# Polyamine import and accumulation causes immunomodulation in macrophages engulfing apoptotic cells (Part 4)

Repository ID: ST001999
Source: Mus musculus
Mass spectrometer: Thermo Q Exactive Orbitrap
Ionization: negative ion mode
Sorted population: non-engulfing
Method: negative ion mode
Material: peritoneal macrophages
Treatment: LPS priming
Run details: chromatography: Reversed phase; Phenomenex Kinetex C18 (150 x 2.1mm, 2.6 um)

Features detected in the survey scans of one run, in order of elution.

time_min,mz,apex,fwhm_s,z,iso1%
4.02,196.909,1.6e4,10,-,-
4.02,99.055,1.2e4,6,-,-
4.03,136.897,3.3e4,14,-,-
4.03,130.094,1.0e4,2,-,-
4.04,216.853,1.6e5,14,-,-
4.04,294.831,7.9e4,11,1,31
4.04,106.047,3.8e4,24,-,-
4.04,104.010,1.3e4,4,-,-
4.04,181.051,1.2e4,5,-,-
4.04,273.883,1.2e4,2,-,-
4.04,171.047,1.1e4,3,-,-
4.04,232.978,2.7e4,29,-,-
4.04,142.061,2.1e4,18,-,-
4.04,117.029,1.3e4,4,-,-
4.04,120.995,1.1e4,8,-,-
4.05,153.029,2.7e4,3,-,-
4.05,160.953,1.4e4,14,-,-
4.05,117.044,6.5e4,24,-,-
4.05,193.072,5.0e4,31,-,-
4.05,100.932,2.3e4,17,-,-
4.05,190.964,2.1e4,17,-,-
4.05,167.056,2.0e4,24,-,-
4.05,117.037,1.5e4,18,-,-
4.05,196.072,1.3e4,8,-,-
4.05,164.065,1.3e4,5,-,-
4.05,221.067,1.0e4,5,-,-
4.06,157.061,6.2e4,31,-,-
4.06,153.066,3.6e4,25,-,-
4.06,141.065,3.2e4,30,-,-
4.06,117.019,2.9e4,10,-,-
4.06,77.013,2.0e4,22,-,-
4.06,122.043,1.5e4,17,-,-
4.07,135.055,9.0e4,26,-,-
4.07,98.043,5.8e4,30,-,-
4.07,116.923,4.5e4,31,-,-
4.07,217.853,4.1e4,12,-,-
4.07,126.038,1.8e4,26,-,-
4.07,340.795,1.5e4,7,-,-
4.07,207.088,1.5e4,9,-,-
4.07,128.003,1.3e4,2,-,-
4.07,138.038,1.0e4,4,-,-
4.07,68.024,9.9e3,5,-,-
4.07,147.019,9.6e3,3,-,-
4.07,126.066,2.8e4,25,-,-
4.07,161.912,2.1e4,13,-,-
4.07,234.871,1.8e4,16,-,-
4.07,194.056,1.7e4,19,-,-
4.07,165.066,1.7e4,14,-,-
4.07,110.036,1.7e4,19,-,-
4.07,199.062,1.4e4,3,-,-
4.07,170.081,1.2e4,4,-,-
4.08,111.055,1.0e5,32,-,-
4.08,152.045,9.8e4,81,-,-
4.08,98.034,9.2e4,21,-,-
4.08,179.056,5.0e4,22,-,-
4.08,85.039,2.7e4,15,-,-
4.08,153.029,2.4e4,2,-,-
4.08,149.071,1.4e4,2,-,-
4.08,122.974,1.1e4,3,-,-
4.08,112.022,1.0e4,2,-,-
4.09,139.050,1.2e5,27,-,-
4.09,151.060,7.4e4,25,-,-
4.09,144.922,2.3e4,14,-,-
4.09,93.021,1.7e4,3,-,-
4.09,217.072,1.2e4,10,-,-
4.09,195.051,1.1e4,3,-,-
4.09,134.898,1.9e4,3,-,-
4.10,108.044,5.0e4,27,-,-
4.10,174.933,1.8e4,18,-,-
4.10,227.201,1.2e4,2,-,-
4.10,236.870,1.1e4,10,-,-
4.10,131.000,9.5e3,9,-,-
4.10,121.039,2.1e5,27,-,-
4.10,166.061,7.2e4,26,-,-
4.10,116.924,4.8e4,16,-,-
4.10,168.077,2.1e4,22,-,-
4.10,104.034,1.4e4,15,-,-
4.10,103.017,1.3e4,3,-,-
4.10,93.033,1.1e4,3,-,-
4.11,118.028,1.6e4,13,-,-
4.11,181.072,1.6e4,20,-,-
4.11,101.982,1.5e4,13,-,-
4.11,125.045,1.4e4,3,-,-
4.11,109.022,1.2e4,21,-,-
4.11,170.045,1.2e4,2,-,-
4.11,98.036,1.1e4,3,-,-
4.12,140.045,1.2e5,26,-,-
4.12,182.056,2.8e4,21,-,-
4.12,180.040,1.7e4,18,-,-
4.12,159.084,9.4e3,6,-,-
4.13,117.029,1.9e4,5,-,-
4.13,128.958,1.1e4,13,-,-
4.14,106.047,3.0e4,9,-,-
4.14,168.040,2.8e4,26,-,-
4.14,218.067,1.2e4,7,-,-
4.14,195.051,8.9e3,5,-,-
4.14,94.028,6.1e4,28,-,-
4.14,96.976,5.5e4,25,-,-
4.14,124.039,5.4e4,36,-,-
4.14,156.040,2.7e4,17,-,-
4.14,209.067,1.4e4,5,-,-
4.14,166.025,1.1e4,6,-,-
4.14,163.050,1.1e4,4,-,-
4.14,139.039,9.5e3,3,-,-
4.15,124.998,1.2e4,11,-,-
4.15,272.860,1.1e4,5,-,-
4.15,99.055,1.1e4,2,-,-
4.15,112.022,1.0e4,26,-,-
4.16,100.998,3.3e4,4,-,-
4.16,199.133,1.1e4,4,-,-
4.16,135.969,1.6e4,23,-,-
4.16,212.848,1.2e4,5,-,-
4.16,132.945,1.0e4,4,-,-
4.18,80.000,1.3e4,15,-,-
4.18,218.962,1.2e4,7,-,-
4.18,102.063,9.5e3,10,-,-
4.18,96.031,8.3e3,2,-,-
4.20,161.011,1.0e4,3,-,-
4.20,170.045,9.2e3,4,-,-
4.20,102.026,8.6e3,5,-,-
4.20,142.982,1.2e4,10,-,-
4.20,92.013,1.1e4,4,-,-
4.22,131.045,1.5e4,14,-,-
4.23,103.017,1.2e4,5,-,-
4.24,112.988,1.2e4,6,-,-
4.25,214.939,1.1e4,21,-,-
4.27,116.932,3.0e4,6,-,-
4.27,198.931,8.3e3,2,-,-
4.28,81.008,6.9e3,5,-,-
4.29,181.008,3.3e4,16,-,-
4.29,141.010,1.0e4,8,-,-
4.29,164.956,5.2e4,17,-,-
4.29,116.932,3.5e4,9,-,-
4.29,194.988,3.2e4,13,-,-
4.29,209.003,2.6e4,15,-,-
4.29,256.926,1.1e4,8,-,-
4.29,122.974,9.7e3,15,-,-
4.29,199.169,9.0e3,4,-,-
4.29,94.982,8.8e3,3,-,-
4.29,196.928,8.3e3,6,-,-
4.29,208.920,8.3e3,9,-,-
4.29,232.924,7.9e3,7,-,-
4.29,86.006,7.1e3,3,-,-
4.30,218.949,6.6e4,15,-,-
4.30,232.965,3.5e4,14,-,-
4.30,228.931,2.2e4,14,-,-
4.30,223.019,1.8e4,10,-,-
4.30,248.960,1.2e4,14,-,-
4.30,246.980,9.7e3,12,-,-
4.30,118.968,9.6e3,13,-,-
4.30,244.874,9.1e3,5,-,-
4.30,126.995,9.1e3,26,-,-
4.30,102.026,6.9e3,5,-,-
4.32,109.984,1.0e4,18,-,-
4.32,217.002,8.6e3,4,-,-
4.32,145.024,7.9e3,3,-,-
4.32,130.956,7.5e3,9,-,-
4.32,180.972,2.2e4,16,-,-
4.32,220.965,1.6e4,9,-,-
4.32,112.980,1.4e4,24,-,-
4.32,276.991,1.2e4,9,-,-
4.32,286.937,1.1e4,12,-,-
4.32,200.944,1.1e4,24,-,-
4.32,154.935,1.0e4,30,-,-
4.32,117.037,9.4e3,5,-,-
4.33,262.976,1.5e4,8,-,-
4.33,234.980,1.4e4,14,-,-
4.33,129.004,1.1e4,17,-,-
4.33,186.938,1.0e4,9,-,-
4.33,142.011,9.7e3,6,-,-
4.33,300.952,9.5e3,6,-,-
4.33,124.015,9.3e3,8,-,-
4.33,157.010,9.2e3,16,-,-
4.33,125.059,7.9e3,3,-,-
4.33,166.025,7.0e3,3,-,-
4.34,218.963,7.2e3,2,-,-
4.34,78.984,6.4e3,5,-,-
4.35,258.942,1.6e4,8,-,-
4.35,112.988,1.3e4,6,-,-
4.35,103.017,1.3e4,5,-,-
4.35,88.047,1.1e4,4,-,-
4.35,127.005,8.4e3,10,-,-
4.35,152.082,8.0e3,12,-,-
4.36,178.993,8.5e3,18,-,-
4.36,199.133,8.1e3,4,-,-
4.37,139.002,1.2e4,30,-,-
4.37,144.073,7.5e3,5,-,-
4.37,164.977,1.4e4,21,-,-
4.37,244.970,1.3e4,17,-,-
4.38,153.054,7.4e4,43,-,-
4.38,111.026,1.1e4,18,-,-
4.38,247.082,9.2e3,17,-,-
4.40,119.043,6.4e3,2,-,-
4.40,158.955,7.1e3,5,-,-
4.41,125.042,1.4e4,17,-,-
4.42,177.040,1.0e4,2,-,-
4.42,94.982,8.7e3,4,-,-
4.42,86.026,6.8e3,4,-,-
4.42,156.055,6.4e3,5,-,-
4.42,103.017,1.2e4,6,-,-
4.42,141.010,7.8e3,6,-,-
4.42,244.874,7.3e3,7,-,-
4.42,124.998,7.2e3,6,-,-
4.43,254.960,2.5e4,17,-,-
4.43,185.045,1.2e4,23,-,-
4.43,174.933,7.9e3,8,-,-
4.43,154.058,7.7e3,4,-,-
4.44,86.006,9.3e3,31,-,-
4.44,149.023,7.3e3,10,-,-
4.44,126.066,7.1e3,11,-,-
4.44,142.011,6.8e3,6,-,-
4.45,169.049,2.7e4,31,-,-
4.45,131.045,1.3e4,8,-,-
4.45,103.017,1.3e4,4,-,-
4.45,123.044,9.5e3,13,-,-
4.45,159.084,8.4e3,5,-,-
4.45,218.963,7.5e3,11,-,-
4.45,151.014,7.0e3,4,-,-
4.45,208.920,6.3e3,4,-,-
4.46,168.972,1.1e4,16,-,-
4.48,149.054,7.8e3,5,-,-
4.48,194.056,7.7e3,26,-,-
4.48,158.955,7.5e3,11,-,-
4.48,170.045,6.7e3,6,-,-
4.48,131.045,1.3e4,7,-,-
4.48,94.924,8.6e3,7,-,-
4.50,143.053,9.0e3,17,-,-
4.50,212.910,7.0e3,16,-,-
4.50,83.995,6.4e3,4,-,-
4.51,124.998,8.2e3,6,-,-
4.52,177.040,8.3e3,21,-,-
4.52,227.201,7.0e3,4,-,-
4.52,109.043,6.8e3,6,-,-
4.53,153.040,5.0e3,2,-,-
4.55,118.968,7.2e3,12,-,-
4.56,142.061,8.2e3,6,-,-
4.56,167.056,7.8e3,4,-,-
4.56,161.011,5.8e3,5,-,-
4.56,138.018,2.9e4,68,-,-
4.56,107.037,7.6e3,6,-,-
4.56,90.026,7.2e3,11,-,-
4.56,133.981,6.5e3,2,-,-
4.58,83.026,1.4e4,4,-,-
4.58,201.040,1.1e4,34,-,-
4.58,177.077,8.8e3,6,-,-
4.58,205.072,6.2e3,4,-,-
4.61,116.932,2.3e4,12,-,-
4.61,122.974,8.1e3,17,-,-
4.61,244.970,6.9e3,5,-,-
4.61,157.011,6.5e3,4,-,-
4.62,124.998,8.7e3,23,-,-
4.62,234.981,6.9e3,3,-,-
4.62,153.021,6.8e3,7,-,-
4.62,129.066,6.6e3,9,-,-
4.62,426.021,6.4e3,3,-,-
4.62,158.943,6.3e3,2,-,-
4.62,142.982,7.4e3,14,-,-
4.62,141.010,6.9e3,7,-,-
4.62,153.945,6.9e3,3,-,-
4.65,142.974,6.5e3,2,-,-
4.65,118.898,5.9e3,5,-,-
4.65,220.965,8.0e3,8,-,-
4.65,190.964,7.9e3,8,-,-
4.66,116.932,2.5e4,15,-,-
4.66,121.059,5.6e3,4,-,-
4.67,173.117,8.1e3,6,-,-
4.67,154.974,7.3e3,8,-,-
4.68,103.017,1.1e4,16,-,-
4.68,201.905,8.1e3,9,-,-
4.68,205.072,6.3e3,3,-,-
4.68,129.004,6.3e3,5,-,-
4.68,149.023,6.1e3,2,-,-
4.68,148.039,7.3e3,9,-,-
4.68,126.066,6.3e3,5,-,-
4.68,125.042,6.3e3,4,-,-
4.70,174.933,1.0e4,7,-,-
4.70,97.011,9.3e3,11,-,-
4.70,88.998,6.6e3,4,-,-
4.70,109.984,6.1e3,8,-,-
4.70,107.037,5.6e3,6,-,-
4.70,66.016,5.4e3,4,-,-
4.71,196.868,6.0e3,4,-,-
4.71,111.026,7.1e3,6,-,-
4.71,131.000,6.5e3,4,-,-
4.71,150.997,5.1e3,3,-,-
4.72,186.076,6.9e3,8,-,-
4.72,109.036,6.3e3,5,-,-
4.72,199.097,5.9e3,3,-,-
4.73,78.984,7.9e3,10,-,-
4.73,111.038,6.6e3,6,-,-
4.73,152.082,6.5e3,12,-,-
4.73,116.985,7.5e3,20,-,-
4.73,218.963,5.7e3,3,-,-
4.74,147.030,6.8e3,4,-,-
4.76,116.924,3.4e4,4,-,-
4.76,244.970,8.0e3,17,-,-
4.76,196.894,7.9e3,14,-,-
4.76,235.100,7.3e3,4,-,-
4.76,154.995,6.7e3,3,-,-
4.76,118.898,5.4e3,7,-,-
4.76,135.066,6.1e3,5,-,-
4.76,155.081,5.4e3,4,-,-
4.77,126.066,5.9e3,4,-,-
4.78,164.977,7.6e3,5,-,-
4.78,135.038,6.4e3,2,-,-
4.79,234.871,7.8e3,5,-,-
4.79,141.010,6.2e3,7,-,-
4.79,136.897,5.7e3,4,-,-
4.79,135.972,5.6e3,4,-,-
4.79,201.905,7.3e3,8,-,-
4.79,214.939,7.2e3,16,-,-
4.79,126.995,6.2e3,4,-,-
4.79,91.038,5.8e3,9,-,-
4.80,121.059,5.6e3,3,-,-
4.82,144.073,8.1e3,27,-,-
4.82,174.933,6.6e3,7,-,-
4.83,157.010,6.7e3,4,-,-
4.83,142.011,6.0e3,21,-,-
4.83,173.056,5.6e3,6,-,-
4.83,105.029,5.4e3,3,-,-
4.84,96.976,3.3e4,14,-,-
4.84,111.027,8.2e3,9,-,-
4.84,149.023,7.0e3,8,-,-
4.84,177.077,5.9e3,5,-,-
4.84,244.874,5.4e3,3,-,-
4.85,97.011,6.8e3,2,-,-
4.86,170.045,6.7e3,15,-,-
4.86,156.990,6.3e3,3,-,-
4.86,235.973,6.0e3,8,-,-
4.86,92.010,5.6e3,4,-,-
4.87,126.995,6.5e3,3,-,-
4.87,157.920,5.5e3,5,-,-
4.88,149.054,6.4e3,5,-,-
4.88,157.005,5.2e3,5,-,-
4.89,96.031,6.1e3,6,-,-
4.89,256.926,5.7e3,2,-,-
4.89,112.022,7.1e3,6,-,-
4.89,134.071,5.8e3,4,-,-
4.92,150.998,7.3e3,8,-,-
4.92,174.985,6.8e3,4,-,-
4.92,146.960,6.8e3,8,-,-
4.92,92.010,6.4e3,2,-,-
4.93,70.011,5.8e3,3,-,-
4.94,144.073,7.2e3,4,-,-
4.94,109.035,6.4e3,3,-,-
4.94,91.038,6.2e3,3,-,-
4.95,152.082,6.2e3,3,-,-
4.95,177.982,5.3e3,4,-,-
4.96,167.056,6.6e3,3,-,-
4.97,105.029,6.3e3,5,-,-
4.98,164.977,8.0e3,6,-,-
